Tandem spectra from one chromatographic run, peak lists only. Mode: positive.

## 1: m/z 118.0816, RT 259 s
m/z,rel_int
100.045,21.8
118.085,100.0

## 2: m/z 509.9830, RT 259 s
m/z,rel_int
109.065,65.2
163.071,49.4
223.203,49.4
297.152,58.5
326.046,53.6
361.126,50.6
395.476,78.6
395.824,55.5
401.788,56.1
419.258,59.7
446.963,68.3
469.324,72.0
473.258,54.9
475.198,64.0
475.310,49.4
491.676,54.3
493.134,57.9
498.492,61.6
507.256,100.0
507.329,76.2
507.499,71.3
508.012,71.3

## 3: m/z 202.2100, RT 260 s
m/z,rel_int
138.125,70.4
162.098,67.8
169.892,61.0
182.977,72.9
184.206,88.1
193.110,100.0

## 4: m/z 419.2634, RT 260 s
m/z,rel_int
109.064,68.4
161.135,63.3
231.127,82.5
235.111,70.0
236.861,75.9
237.182,75.9
237.882,74.2
242.087,74.2
260.923,100.0
300.218,75.9
317.138,69.2
333.211,60.9
335.220,52.5
350.890,65.9
354.149,56.7
379.038,70.0
383.318,60.9
395.231,53.4
401.180,64.2
403.256,55.0
417.221,64.2
417.243,70.0

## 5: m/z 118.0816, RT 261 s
m/z,rel_int
117.065,8.2
117.984,10.1
118.084,100.0
118.125,14.4

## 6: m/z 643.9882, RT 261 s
m/z,rel_int
79.051,38.0
133.085,54.6
146.094,47.7
149.133,46.8
212.134,41.7
222.132,51.4
233.071,38.0
311.135,40.3
379.032,37.5
417.148,100.0
441.176,40.8
453.538,40.3
495.047,39.4
518.408,41.7
529.367,44.0
536.319,47.7
537.061,58.4
588.934,42.2
597.536,48.6
606.012,61.1
606.284,42.2
611.446,62.5

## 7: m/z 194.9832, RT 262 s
m/z,rel_int
95.086,44.5
136.979,21.9
140.958,33.6
158.970,30.5
170.937,28.1
176.977,100.0
177.131,26.2
177.995,37.1

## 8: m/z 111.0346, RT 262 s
m/z,rel_int
88.023,80.2
97.028,100.0
99.014,35.5
99.883,7.9
100.129,12.0

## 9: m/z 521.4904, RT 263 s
m/z,rel_int
162.064,28.4
273.147,49.5
281.077,33.0
295.147,35.3
326.133,27.4
328.152,29.7
431.944,33.0
435.273,32.7
439.074,29.1
441.156,27.4
445.080,29.1
451.496,44.6
456.498,38.6
459.108,29.4
491.265,31.7
498.498,66.4
507.508,68.7
507.982,33.7
510.512,49.8
516.460,38.0
516.485,27.4
519.325,100.0

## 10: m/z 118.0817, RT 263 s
m/z,rel_int
117.074,13.7
118.037,20.5
118.085,100.0
118.159,18.2

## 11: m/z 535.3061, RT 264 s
m/z,rel_int
141.088,80.0
168.028,100.0
169.084,68.5
195.119,88.5
217.063,63.8
279.193,76.9
323.150,65.4
339.181,77.7
352.228,66.2
361.187,64.6
368.170,67.7
392.919,88.5
416.075,76.2
433.207,63.1
438.845,93.8
446.868,66.2
459.832,88.5
469.235,80.0
506.822,63.8
517.140,63.8
532.295,86.2
533.301,63.1

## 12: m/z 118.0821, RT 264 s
m/z,rel_int
98.019,3.3
100.027,18.2
111.901,3.7
118.083,100.0

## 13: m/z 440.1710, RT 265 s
m/z,rel_int
89.060,100.0
101.059,62.2
170.999,59.6
181.023,59.6
196.071,64.3
203.141,66.2
207.005,88.1
221.921,65.5
236.102,70.8
241.201,72.9
293.019,79.4
294.123,59.6
305.209,62.9
361.672,66.2
369.244,68.9
412.263,65.5
425.308,61.6
428.832,63.6
429.156,60.3
431.177,99.3
431.243,61.6
438.258,60.9

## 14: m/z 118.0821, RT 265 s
m/z,rel_int
99.042,10.5
115.502,14.8
118.086,100.0

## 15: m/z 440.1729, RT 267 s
m/z,rel_int
157.097,100.0
160.086,95.0
161.002,98.0
193.121,74.8
242.192,58.6
251.001,61.6
265.102,59.6
283.031,54.6
303.106,98.0
305.023,80.8
309.915,95.0
311.029,62.6
327.197,69.7
346.242,70.7
377.377,82.9
381.967,93.9
382.192,63.6
401.124,64.6
408.335,66.7
414.895,68.7
416.215,85.8
431.314,97.0

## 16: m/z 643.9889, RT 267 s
m/z,rel_int
87.042,66.4
124.048,65.7
134.085,75.9
161.093,75.2
163.073,67.9
199.111,67.1
290.829,60.6
308.689,95.6
323.176,65.7
357.056,63.5
386.140,92.7
391.850,75.2
424.331,69.4
490.727,65.0
505.829,73.0
538.398,100.0
539.865,65.7
550.839,67.1
569.718,59.8
582.384,59.8
629.066,60.6
642.359,67.9

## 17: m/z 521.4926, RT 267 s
m/z,rel_int
103.074,25.5
147.104,22.7
148.060,26.9
235.156,33.3
246.929,23.0
268.098,27.2
319.186,25.2
321.931,23.5
332.851,27.7
338.134,28.9
341.243,23.8
345.244,34.2
365.204,23.5
370.977,35.6
426.233,23.8
441.489,22.1
477.816,25.5
498.495,22.7
498.994,22.4
502.810,26.3
507.496,88.5
519.323,100.0

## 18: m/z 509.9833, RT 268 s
m/z,rel_int
87.042,12.2
103.074,13.8
151.085,18.2
158.089,17.5
191.097,13.7
249.159,14.9
257.130,12.8
292.833,13.7
293.195,16.1
312.967,13.2
315.160,13.2
341.219,14.3
358.929,13.7
359.358,13.0
377.206,13.5
442.494,14.9
489.482,38.7
498.495,41.6
504.292,12.2
507.340,13.2
507.499,100.0
508.304,22.5

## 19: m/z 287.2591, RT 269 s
m/z,rel_int
210.914,3.2
226.216,100.0
227.217,11.5
267.957,2.1
270.244,14.0
271.245,6.2

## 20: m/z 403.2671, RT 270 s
m/z,rel_int
123.119,2.4
135.120,7.2
226.215,49.8
227.216,17.5
230.996,3.6
261.106,4.1
270.241,100.0
270.308,3.4
271.243,34.7
272.246,3.3
284.231,3.2
300.859,7.0
357.230,3.6
378.962,5.0
383.264,5.4
400.999,4.4
401.116,7.5
401.200,3.8
401.224,7.9

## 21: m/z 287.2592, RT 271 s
m/z,rel_int
226.216,100.0
227.221,16.1
270.240,12.9

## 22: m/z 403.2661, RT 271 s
m/z,rel_int
153.089,4.8
161.100,6.0
177.108,4.8
184.134,3.7
207.056,5.4
211.150,3.7
221.117,5.6
226.217,100.0
227.135,3.7
227.223,6.8
248.166,5.7
268.877,4.0
269.029,3.2
270.242,67.1
271.244,16.9
284.221,9.9
285.226,3.8
289.136,4.0
341.867,4.7
368.895,4.3
382.934,3.3
383.845,3.2

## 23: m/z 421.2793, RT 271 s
m/z,rel_int
83.052,15.6
123.037,14.9
215.053,8.9
226.112,15.4
231.115,8.3
279.101,16.5
279.150,11.1
292.119,18.8
294.325,16.5
296.888,9.1
333.148,15.4
345.280,12.9
364.292,9.1
367.038,15.1
381.033,12.9
385.188,12.7
398.483,20.5
403.284,28.3
403.859,12.1
405.815,13.4
413.865,10.6
419.280,100.0

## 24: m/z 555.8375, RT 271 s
m/z,rel_int
103.077,43.1
131.070,53.5
147.101,95.4
168.105,59.8
169.098,54.6
177.116,100.0
185.014,45.4
189.043,44.3
205.135,48.9
229.132,53.5
239.152,44.3
253.150,43.7
267.124,53.5
281.079,45.4
326.297,52.3
327.198,66.7
400.973,55.2
452.785,44.3
485.088,56.3
518.983,48.9
519.908,47.1
535.304,68.4

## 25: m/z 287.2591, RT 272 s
m/z,rel_int
105.098,7.4
111.117,7.8
151.156,15.1
190.889,2.6
205.159,8.2
226.216,100.0
227.219,33.0
238.850,8.8
249.074,7.3
268.933,14.7
269.064,7.8
270.240,14.4

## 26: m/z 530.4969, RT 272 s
m/z,rel_int
81.029,87.5
87.041,61.2
117.085,53.3
133.087,100.0
147.098,55.9
197.047,58.5
219.105,57.2
291.176,67.8
298.000,63.1
317.211,65.1
341.195,59.9
391.192,57.9
402.253,54.0
418.223,53.3
433.233,59.9
443.141,53.3
487.886,74.4
499.991,55.9
502.118,57.9
513.145,77.0
515.310,75.0
516.505,78.3

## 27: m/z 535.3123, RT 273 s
m/z,rel_int
95.082,24.7
166.060,26.1
177.108,22.0
235.987,26.1
279.120,25.4
317.169,22.0
328.219,29.9
333.193,44.0
355.114,22.2
357.176,25.4
364.183,20.6
390.857,25.4
419.231,25.9
433.261,21.5
437.975,22.2
467.962,20.4
476.300,24.5
477.273,28.8
480.862,31.3
489.297,20.4
523.747,27.4
533.312,100.0

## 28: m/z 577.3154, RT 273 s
m/z,rel_int
117.089,50.3
147.096,64.4
177.093,50.3
191.124,53.7
222.140,55.0
235.164,51.0
268.150,71.1
330.159,56.4
382.181,50.3
416.069,51.7
417.337,53.0
430.036,73.8
441.209,65.8
460.510,61.1
467.192,56.4
480.270,100.0
516.798,78.5
519.158,51.0
540.636,54.4
549.103,53.7
575.237,53.7
575.366,55.7

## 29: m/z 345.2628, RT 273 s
m/z,rel_int
226.216,100.0
227.219,13.8

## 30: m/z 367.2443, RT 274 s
m/z,rel_int
123.043,48.1
133.059,23.0
142.048,100.0
162.975,33.4
168.045,69.4
180.148,49.2
201.133,59.0
207.092,36.1
217.075,35.5
233.835,49.2
254.096,43.7
271.900,39.9
285.117,35.5
320.170,53.0
344.918,29.0
346.921,55.8
347.251,43.7
349.258,32.3
350.249,35.5
350.905,30.1
365.035,43.2
365.190,26.8

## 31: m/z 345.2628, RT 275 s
m/z,rel_int
226.215,100.0
227.220,13.4

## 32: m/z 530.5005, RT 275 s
m/z,rel_int
103.070,47.3
136.080,53.3
169.127,59.8
177.113,87.5
216.101,46.7
260.142,84.8
289.152,51.1
309.063,60.9
342.919,53.3
344.199,45.7
347.189,53.3
397.351,47.3
400.673,55.4
401.849,62.5
472.674,54.9
478.814,52.7
489.497,67.9
498.590,60.9
502.457,45.7
507.504,100.0
507.991,47.8
510.011,45.7

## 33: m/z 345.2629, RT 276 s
m/z,rel_int
147.085,6.5
160.094,3.7
193.103,5.1
215.061,6.1
226.216,100.0
227.215,20.3
233.988,2.1
240.232,14.1
247.086,4.9
288.904,5.9
291.092,4.5
308.895,2.8
326.152,3.5
326.951,2.6
328.861,4.0

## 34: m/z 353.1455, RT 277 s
m/z,rel_int
117.090,100.0
141.087,45.3
167.146,61.2
171.047,38.2
189.042,58.3
196.072,67.6
196.947,42.9
205.916,48.2
209.181,43.5
219.898,42.9
225.080,46.5
255.052,40.6
289.127,57.7
291.206,44.1
294.913,47.1
306.238,46.5
310.087,46.5
323.184,53.0
337.248,53.0
345.106,54.1
351.210,52.4
351.408,62.9

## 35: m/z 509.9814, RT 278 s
m/z,rel_int
103.074,40.0
132.109,37.0
165.131,35.2
173.090,43.7
177.114,91.1
209.139,35.5
256.969,32.6
299.931,34.4
317.163,32.2
337.238,35.9
352.070,33.0
399.288,38.2
399.691,38.2
426.853,35.9
432.953,41.8
444.526,41.1
468.013,34.4
498.488,41.8
498.992,100.0
507.502,93.3
507.999,45.2
508.326,32.6

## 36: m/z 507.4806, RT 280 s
m/z,rel_int
89.059,27.6
103.072,86.9
119.083,21.5
133.084,62.8
147.107,26.7
161.116,40.5
183.112,22.5
191.130,47.6
206.146,21.3
217.157,21.5
223.161,25.5
247.172,23.7
301.870,27.6
368.448,29.0
394.895,23.4
419.388,25.5
430.970,22.5
453.504,26.0
471.066,23.9
498.500,100.0
505.281,34.2
505.312,54.6

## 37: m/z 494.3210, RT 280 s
m/z,rel_int
89.057,72.6
103.070,52.0
107.048,46.4
117.089,100.0
127.072,40.1
155.072,39.3
175.028,41.3
177.167,31.3
179.069,35.7
199.092,31.3
211.168,51.2
267.182,39.7
272.174,48.0
290.094,37.3
305.133,52.4
305.831,38.5
342.254,32.9
359.190,50.8
433.237,32.2
446.995,33.7
480.497,34.1
491.982,36.1

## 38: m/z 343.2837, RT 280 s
m/z,rel_int
226.215,4.0
240.231,100.0
241.234,14.4

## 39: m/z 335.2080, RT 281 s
m/z,rel_int
85.027,55.5
137.066,62.2
149.089,59.7
165.101,76.5
173.128,78.2
175.133,60.5
194.084,51.3
213.100,100.0
218.039,73.9
236.933,53.8
237.048,33.6
237.091,23.5
258.107,58.8
264.194,9.2
276.974,90.7
280.226,56.3
299.274,59.7
333.199,58.0

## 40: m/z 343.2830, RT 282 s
m/z,rel_int
153.018,16.4
156.137,23.4
183.109,7.6
202.102,10.1
205.085,9.7
226.219,44.4
233.100,22.3
236.049,23.7
240.233,100.0
241.234,27.9
245.870,11.9
247.084,27.7
261.871,11.5
301.168,17.6
303.139,3.6
308.902,11.2
318.166,13.5
324.363,11.5
341.256,15.8

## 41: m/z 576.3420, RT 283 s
m/z,rel_int
89.071,62.3
90.055,36.1
103.074,100.0
117.094,76.7
131.074,34.1
133.085,68.3
241.110,42.6
245.078,34.1
320.075,40.2
328.208,47.4
369.374,51.8
372.857,33.3
389.879,54.2
420.338,37.4
433.660,53.0
439.843,39.8
464.200,36.5
480.259,36.5
555.064,37.7
556.049,65.0
573.321,41.0
576.347,72.7

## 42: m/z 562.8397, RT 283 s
m/z,rel_int
89.057,44.3
103.078,50.0
109.103,52.3
144.110,56.6
177.110,100.0
221.135,89.6
249.109,52.8
250.047,46.7
254.089,45.7
285.163,45.3
332.388,47.2
357.208,47.7
391.880,48.6
429.844,51.9
464.247,45.7
466.797,50.9
481.923,47.2
498.495,57.5
504.890,53.8
518.292,68.4
542.982,48.1
554.226,48.6

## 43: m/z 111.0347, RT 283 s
m/z,rel_int
74.974,36.8
79.018,94.5
87.010,46.7
88.021,100.0
99.013,91.7
109.038,59.9

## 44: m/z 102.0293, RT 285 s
m/z,rel_int
79.018,50.4
88.022,100.0
88.521,30.7
89.549,11.5
90.525,72.6
97.028,46.1
97.528,21.7
99.531,6.2

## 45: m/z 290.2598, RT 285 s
m/z,rel_int
95.049,33.9
96.075,8.3
97.106,68.8
111.128,30.7
181.092,49.6
209.130,37.1
230.940,28.0
240.980,36.7
243.224,41.7
248.927,45.4
262.946,44.5
273.185,100.0
273.327,17.0
273.917,31.2
274.187,22.9
277.091,56.0
282.124,37.1
288.297,62.4

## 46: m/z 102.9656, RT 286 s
m/z,rel_int
79.019,81.9
88.020,100.0
90.523,78.4

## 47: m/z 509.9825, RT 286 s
m/z,rel_int
103.072,44.6
117.054,51.4
117.099,29.3
121.060,43.8
129.090,29.3
133.097,30.1
139.074,32.5
285.887,48.6
350.434,39.4
369.203,46.2
464.180,39.4
479.679,30.5
480.485,31.7
480.798,35.4
494.293,30.1
498.491,56.2
505.185,36.1
507.280,86.3
507.482,100.0
507.811,32.9
508.001,61.0
508.356,35.4

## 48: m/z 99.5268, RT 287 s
m/z,rel_int
79.019,68.5
88.021,100.0
97.006,40.2
97.028,45.1

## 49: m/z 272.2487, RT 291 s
m/z,rel_int
83.048,76.2
103.057,30.5
104.072,100.0
161.033,36.5
186.915,47.7
191.001,60.9
193.192,54.3
225.902,76.8
231.967,31.8
234.950,77.5
244.153,41.7
250.938,39.8
251.113,49.0

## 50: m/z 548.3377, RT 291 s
m/z,rel_int
89.058,39.8
103.074,53.0
117.089,34.2
124.077,21.1
131.078,22.8
133.086,100.0
134.089,27.9
147.100,26.6
177.112,28.9
190.093,19.1
191.125,24.9
205.139,21.5
223.156,20.6
284.176,30.4
301.167,19.1
327.191,19.3
371.218,30.9
373.221,31.9
415.824,19.1
417.270,19.3
461.265,42.1
494.023,20.2

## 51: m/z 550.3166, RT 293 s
m/z,rel_int
83.050,18.2
89.058,28.1
103.075,22.1
117.091,100.0
133.087,31.4
147.101,34.1
148.103,18.6
155.100,21.2
161.115,28.3
166.098,18.4
177.110,47.4
313.202,20.6
350.173,18.4
402.702,22.4
407.231,21.0
427.836,20.6
493.005,19.7
527.515,21.4
547.318,52.2
547.364,30.1
547.825,50.2
548.345,29.6

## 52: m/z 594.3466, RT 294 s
m/z,rel_int
89.059,23.6
117.089,15.3
124.078,9.1
131.069,8.1
175.094,7.7
177.112,8.6
207.138,8.1
209.161,9.2
213.106,10.1
320.989,7.9
350.687,10.1
393.208,10.0
427.338,7.2
435.229,7.5
466.318,8.3
522.286,8.1
546.497,7.4
591.352,22.0
591.710,7.3
591.869,8.9
592.380,29.8
594.353,100.0

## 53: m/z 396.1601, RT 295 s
m/z,rel_int
159.119,4.8
163.110,6.2
204.130,5.3
226.991,5.6
241.144,3.5
248.894,6.3
253.105,6.7
255.130,3.6
283.080,4.3
310.017,3.9
326.270,5.9
337.104,4.9
345.132,3.7
347.873,6.2
360.150,31.0
361.154,9.0
362.148,11.1
378.160,100.0
379.162,17.4
380.155,8.4
382.174,3.5
394.262,4.9

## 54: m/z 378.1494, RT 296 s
m/z,rel_int
85.071,9.6
159.019,8.7
159.116,10.0
177.025,12.2
195.074,9.2
196.001,9.3
196.119,7.6
240.231,7.7
254.863,9.9
261.917,8.8
266.179,12.2
277.170,6.7
283.102,11.9
288.185,8.8
289.166,7.1
304.814,8.2
306.064,8.4
318.396,6.3
344.367,7.2
359.865,6.4
360.151,100.0
361.153,15.9

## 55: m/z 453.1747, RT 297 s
m/z,rel_int
93.073,77.1
109.075,47.1
123.079,52.9
161.079,67.9
212.228,73.6
234.865,67.1
239.148,50.7
255.157,47.9
287.084,68.6
291.857,75.7
303.044,47.9
316.245,45.0
354.010,100.0
359.152,45.7
359.197,61.4
375.156,60.0
378.158,60.7
414.954,44.3
435.302,45.0
443.120,57.1
450.261,51.4
451.275,74.3

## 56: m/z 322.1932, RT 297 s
m/z,rel_int
140.035,100.0
142.032,7.2
163.077,8.6
185.905,10.4
196.956,6.6
225.888,10.7
227.053,11.4
234.931,13.3
243.911,8.0
245.852,8.2
259.085,7.2
279.070,7.1
292.172,8.1
312.131,11.9
320.123,9.4

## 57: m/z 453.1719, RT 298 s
m/z,rel_int
92.058,61.1
123.035,58.7
151.085,73.3
192.132,64.1
209.119,58.7
268.148,69.4
291.203,80.9
293.867,89.3
303.213,74.8
316.243,60.3
321.121,62.6
323.180,64.1
342.888,56.5
345.165,100.0
379.696,89.3
392.219,76.3
406.864,64.9
407.229,61.1
418.034,54.2
436.346,93.1
445.515,54.2
451.212,63.3

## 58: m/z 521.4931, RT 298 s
m/z,rel_int
81.065,29.7
89.057,37.7
131.086,32.3
133.084,93.3
177.113,57.7
218.097,32.3
240.110,37.0
283.172,39.3
303.128,36.0
371.092,35.0
382.220,31.3
386.476,32.7
391.240,45.7
454.927,30.3
466.830,33.0
483.050,31.3
485.316,33.7
498.492,100.0
507.515,49.3
507.989,42.0
519.018,31.3
519.327,84.0

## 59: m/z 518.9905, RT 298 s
m/z,rel_int
91.065,42.0
102.063,37.7
155.106,36.1
177.112,39.1
217.154,34.1
219.138,28.5
291.157,35.1
292.288,38.1
321.931,45.0
331.297,28.8
333.174,34.8
348.816,39.4
374.821,34.1
403.242,58.0
413.259,30.5
459.267,41.1
498.488,30.8
502.075,34.1
507.498,100.0
508.491,33.8
516.497,56.0
517.306,65.2

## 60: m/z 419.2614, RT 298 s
m/z,rel_int
125.096,51.7
166.093,57.0
201.164,53.5
253.155,50.0
267.878,65.3
276.195,59.4
276.909,49.4
282.848,50.0
283.104,41.2
290.174,50.6
292.191,43.5
310.837,56.5
339.686,45.3
349.088,44.1
360.154,49.4
367.364,46.5
375.878,43.5
390.978,53.5
395.082,49.4
401.241,63.0
401.263,51.2
417.259,100.0

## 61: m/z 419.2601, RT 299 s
m/z,rel_int
115.073,29.5
121.098,34.3
177.044,35.9
191.078,35.1
235.131,46.2
250.930,30.7
252.916,32.3
261.139,29.1
263.049,42.2
282.114,43.8
322.399,38.2
360.246,36.3
360.377,52.6
362.899,42.2
365.209,39.8
378.161,33.5
383.269,41.4
388.152,29.5
396.139,36.7
397.007,37.5
412.708,40.6
417.257,100.0

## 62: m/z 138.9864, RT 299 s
m/z,rel_int
84.958,60.2
102.965,26.6
120.978,77.6
127.017,19.0
138.989,100.0

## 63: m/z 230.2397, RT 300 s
m/z,rel_int
212.241,100.0
212.925,30.9
228.267,54.9

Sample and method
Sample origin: Homo sapiens
Instrument: maXis
This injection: material: facial skin swab; clinical group: healthy; extract: ethanol-water 1:1; method: C18 reverse phase, ESI positive, maXis
Data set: Shiseido skin samples
MassIVE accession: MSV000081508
